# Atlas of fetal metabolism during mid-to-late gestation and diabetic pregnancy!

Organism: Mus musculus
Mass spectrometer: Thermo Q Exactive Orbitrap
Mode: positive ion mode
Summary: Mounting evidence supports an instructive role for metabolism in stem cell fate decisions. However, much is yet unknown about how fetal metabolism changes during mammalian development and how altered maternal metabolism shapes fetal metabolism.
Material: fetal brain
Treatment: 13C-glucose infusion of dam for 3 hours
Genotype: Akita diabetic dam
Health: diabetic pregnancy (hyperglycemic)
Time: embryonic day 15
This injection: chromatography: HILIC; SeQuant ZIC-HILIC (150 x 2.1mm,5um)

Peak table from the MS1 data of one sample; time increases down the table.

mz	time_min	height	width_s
212.080	21.82	2.1e4	157
108.081	21.82	6.3e3	132
140.021	21.82	6.2e3	156
273.959	21.88	5.7e4	170
212.063	21.88	5.6e4	14
250.993	21.88	3.3e4	166
180.044	21.88	2.8e4	214
178.968	21.88	1.8e4	150
140.996	21.88	1.6e4	214
218.983	21.88	6.1e3	139
179.010	21.88	4.8e3	66
124.043	21.88	4.7e3	66
130.065	21.88	4.6e3	35
201.993	21.88	4.1e3	24
308.089	21.88	3.9e3	34
212.177	21.94	2.9e4	52
274.992	21.94	2.6e4	177
162.045	21.94	1.3e4	252
359.920	21.94	1.1e4	156
403.936	21.94	9.2e3	146
325.959	21.94	8.7e3	132
155.990	21.94	7.6e3	160
202.106	21.94	6.7e3	211
217.006	21.94	5.1e3	48
277.956	22.00	1.0e4	160
294.054	22.00	6.2e3	139
188.024	22.00	6.2e3	163
437.896	22.00	6.1e3	135
180.101	22.00	5.2e3	31
175.107	22.00	4.5e3	21
116.107	22.00	4.3e3	45
119.039	22.05	1.3e5	218
121.019	22.05	2.7e4	208
247.982	22.05	1.7e4	160
125.037	22.05	1.4e4	204
95.040	22.05	1.3e4	170
260.996	22.05	1.0e4	153
138.070	22.05	5.5e3	93
113.060	22.05	5.2e3	198
155.070	22.05	4.1e3	28
